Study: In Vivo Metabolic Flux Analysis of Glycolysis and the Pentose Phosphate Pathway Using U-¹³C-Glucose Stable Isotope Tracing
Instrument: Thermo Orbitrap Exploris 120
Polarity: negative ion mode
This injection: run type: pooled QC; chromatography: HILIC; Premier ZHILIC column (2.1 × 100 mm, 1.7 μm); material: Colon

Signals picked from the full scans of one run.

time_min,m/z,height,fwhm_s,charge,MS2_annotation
0.38,446.3306,8.2e5,3,-,
0.38,444.3152,6.3e5,3,1,
0.38,852.6141,5.8e5,5,1,
0.38,826.5969,5.5e5,3,1,
0.38,432.1922,5.1e5,6,-,
0.38,418.2994,4.9e5,3,-,
0.38,828.5718,4.8e5,2,1,
0.38,543.3203,4.7e5,3,-,
0.38,609.4852,4.3e5,4,-,
0.38,993.6430,4.1e5,2,1,
0.38,721.4997,4.1e5,3,-,
0.38,693.4347,4.1e5,3,-,
0.38,945.6442,3.7e5,2,-,
0.38,816.5749,9.5e6,7,1,PC 34:2; C42H80NO8P [M+CH3COO]-
0.38,746.5111,4.3e6,3,-,
0.38,814.5595,3.1e6,6,1,PC 34:3; C42H78NO8P [M+CH3COO]-
0.38,1034.7772,1.2e6,3,1,
0.38,736.5228,7.3e5,3,1,
0.38,742.5372,5.3e5,4,1,
0.38,720.4951,5.2e5,3,-,
0.38,848.4503,3.7e5,3,1,
0.38,625.4477,3.6e5,3,-,
0.39,722.5120,3.7e6,3,1,C41H74NO7P [M-H]-
0.39,1036.7930,3.0e6,3,1,
0.39,1038.8073,2.3e6,3,1,
0.39,764.5185,2.1e6,3,1,
0.39,766.5381,1.3e6,4,1,
0.39,1012.7922,1.2e6,3,1,
0.39,812.5436,1.0e6,10,1,
0.39,740.5215,6.4e5,4,-,
0.39,607.4705,5.5e5,5,1,
0.39,799.5603,5.3e5,6,-,
0.39,462.3255,3.9e5,3,-,
0.40,790.5614,2.4e6,7,1,
0.40,410.2367,2.4e6,4,1,
0.40,434.2366,1.7e6,3,1,
0.40,762.5029,1.5e6,3,1,
0.40,390.2681,1.3e6,3,-,
0.40,738.5063,1.2e6,3,1,
0.40,1010.7766,9.7e5,3,1,
0.40,412.2528,7.3e5,3,-,
0.40,556.2677,6.4e5,3,1,
0.40,391.2715,6.2e5,3,-,
0.40,802.5561,5.3e5,6,-,
0.40,460.3098,5.3e5,3,-,
0.40,736.4838,4.6e5,3,1,
0.40,789.5472,4.3e5,12,-,
0.40,465.3352,4.2e5,3,1,
0.40,456.1928,3.7e5,6,-,
0.40,407.2564,7.1e6,3,1,C20H40O6P-
0.40,435.2876,4.1e6,4,1,
0.40,451.2828,1.7e6,3,1,
0.40,433.2720,1.4e6,4,1,
0.40,557.4562,7.3e5,4,1,
0.40,519.3199,4.8e5,3,-,
0.40,605.4545,4.7e5,5,-,
0.40,517.3038,4.1e5,3,-,
0.40,471.2505,3.9e5,3,-,
0.40,1008.7604,3.9e5,3,1,
0.41,437.3037,2.2e6,3,1,
0.41,449.2672,1.1e6,3,1,
0.41,559.4719,7.6e5,5,1,
0.41,447.2513,6.5e5,4,-,
0.41,826.5564,4.7e5,6,1,
0.41,583.4702,4.1e5,6,-,
0.42,423.2514,2.3e6,4,1,C20H40O7P-
0.42,581.4547,4.6e5,4,1,
0.43,409.2723,4.0e6,5,1,
0.43,708.4450,3.8e5,5,1,
0.43,453.3008,2.5e6,5,1,
0.43,788.5447,9.2e5,10,-,PC 32:2; C40H76NO8P [M+CH3COO]-
0.45,759.5648,7.3e5,4,-,C41H80N2O8P-
0.45,508.3038,4.9e5,6,1,
0.46,761.5804,1.9e6,5,1,
0.46,630.3409,9.6e5,5,1,
0.47,455.3164,5.1e6,4,1,
0.47,556.3041,6.5e5,5,-,
0.48,638.4390,6.8e5,6,-,
0.48,433.3320,4.0e5,5,1,
0.49,636.4236,9.7e5,5,1,
0.49,610.4080,7.1e5,5,1,
0.49,804.6121,6.9e5,3,1,
0.49,485.3268,4.2e5,5,-,
0.49,528.2727,6.2e6,6,-,C26H43NO8P-
0.49,552.2730,2.5e6,6,1,
0.49,506.2890,1.4e6,6,1,C24H45NO8P-
0.49,810.5279,1.1e6,6,1,
0.49,469.2959,8.8e5,5,1,
0.49,640.2922,6.7e5,4,1,
0.49,558.2911,5.7e5,4,-,
0.49,802.5981,5.0e5,4,1,
0.49,778.5959,4.8e5,3,1,
0.49,585.3536,4.6e5,5,1,
0.49,628.1979,4.3e5,6,-,
0.49,530.2831,4.3e5,5,-,
0.50,608.3928,2.4e6,5,1,C30H59NO9P-
0.50,884.5364,1.5e6,6,-,
0.50,566.3627,8.6e5,3,-,
0.50,596.3929,6.5e5,5,-,
0.50,510.3460,6.5e5,6,-,
0.50,836.5393,6.5e5,8,1,
0.50,882.5219,6.3e5,6,-,
0.50,437.2674,5.6e5,6,-,
0.50,504.2727,5.0e5,5,-,
0.50,414.2131,4.6e5,3,-,
0.50,458.3353,4.1e5,5,-,
0.51,532.2756,9.2e5,5,-,
0.51,559.3031,7.1e5,7,-,
0.51,594.3766,5.2e5,3,-,
0.51,501.3003,3.7e5,4,-,
0.52,834.5263,1.8e6,6,1,PS 40:6; C46H78NO10P [M-H]-
0.52,630.3765,5.2e5,6,-,
0.52,582.3770,7.2e7,5,1,C28H57NO9P-
0.52,508.3404,1.1e7,5,1,
0.52,555.2727,8.7e6,5,1,
0.52,885.5481,6.0e6,6,1,
0.52,883.5326,3.2e6,5,-,PI 38:5; C47H81O13P [M-H]-
0.52,565.3621,3.0e6,5,-,
0.52,606.3776,1.8e6,6,1,C30H57NO9P-
0.52,604.3614,1.7e6,5,1,
0.52,457.3323,1.4e6,5,-,
0.52,881.5172,1.3e6,5,-,PI 38:6; C47H79O13P [M-H]-
0.52,563.3461,1.2e6,5,1,
0.52,473.3272,1.2e6,5,1,
0.52,538.3527,9.9e5,5,-,
0.52,533.2882,9.1e5,5,1,
0.52,652.4546,5.0e5,2,-,
0.52,776.5806,4.7e5,5,1,
0.52,501.3213,4.5e5,4,-,
0.52,978.6057,4.2e5,2,-,
0.53,509.2881,5.4e6,4,1,
0.53,857.5171,4.9e6,5,1,
0.53,507.2724,4.3e6,3,1,
0.53,602.3459,3.9e6,5,1,
0.53,511.3039,3.6e6,5,1,
0.53,531.2723,3.0e6,4,-,
0.53,859.5304,2.8e6,4,1,
0.53,529.2765,1.9e6,5,-,
0.53,833.5172,1.6e6,3,-,
0.53,557.2865,1.3e6,6,-,
0.53,497.2879,1.1e6,4,-,
0.53,626.3459,8.4e5,5,1,
0.53,409.2360,8.4e5,18,-,
0.53,786.5276,5.2e5,3,-,
0.53,909.5473,3.6e5,5,-,
0.53,435.2517,3.6e5,18,-,
0.54,483.2724,3.3e7,3,1,LPG 16:0; C22H45O9P [M-H]-
0.54,495.2722,5.3e5,3,-,
0.55,580.3615,3.2e7,4,1,C28H55NO9P-
0.55,462.2986,2.5e7,2,1,C23H46NO6P [M-H]-
0.55,506.3248,7.6e6,4,1,
0.55,568.3616,4.5e6,4,1,
0.55,1049.6776,4.4e6,3,-,
0.55,494.3250,1.2e6,4,-,
0.55,450.2981,9.8e5,2,-,
0.55,566.3851,9.6e5,3,1,
0.55,481.2565,8.9e5,3,-,
0.55,534.3565,8.0e5,4,-,
0.55,488.3136,7.6e5,3,-,
0.55,532.3403,6.7e5,3,-,
0.55,566.3430,6.6e5,2,-,
0.55,561.3307,5.9e5,4,-,
0.55,492.3453,5.7e5,5,-,
0.55,576.3311,4.9e5,2,-,
0.55,530.3247,4.8e5,3,-,
0.55,490.3294,4.7e5,5,-,
0.55,985.6609,4.7e5,3,-,
0.55,554.3458,2.3e8,3,1,C26H53NO9P-
0.55,480.3091,1.0e8,2,1,C23H47NO7P-
0.55,436.2830,3.1e7,2,1,C21H43NO6P-
0.55,578.3459,1.4e7,4,1,
0.55,537.3306,9.4e6,3,1,
0.55,500.2779,9.3e6,2,1,
0.55,464.3147,8.4e6,3,1,C23H47NO6P-
0.55,552.3304,7.9e6,2,1,
0.55,975.6398,6.0e6,2,1,
0.55,540.3302,5.7e6,3,1,
0.55,526.3145,4.9e6,2,1,
0.55,504.3091,4.6e6,3,1,
0.55,524.2776,3.9e6,3,1,LPE 22:6; C27H44NO7P [M-H]-
0.55,471.3111,3.6e6,2,1,C29H43O5-
0.55,466.2933,3.2e6,2,1,
0.55,460.2828,3.0e6,2,1,
0.55,931.6169,2.2e6,2,1,
0.55,540.3672,1.7e6,3,1,
0.55,502.2935,1.6e6,2,1,
0.55,957.6323,1.4e6,2,1,
0.55,1003.6688,1.3e6,2,-,
0.55,562.2235,1.3e6,2,1,
0.55,959.6505,1.2e6,2,1,
0.55,526.2919,8.9e5,2,-,
0.55,1032.6616,7.9e5,2,-,
0.55,1047.6610,7.3e5,2,1,
0.55,1035.6626,7.1e5,2,-,
0.55,492.3089,6.6e5,2,-,
0.55,1021.6429,6.6e5,2,-,
0.55,422.2670,6.3e5,2,-,
0.55,846.5495,5.7e5,2,-,
0.55,884.6025,5.3e5,2,1,
0.55,390.2726,4.1e5,3,-,
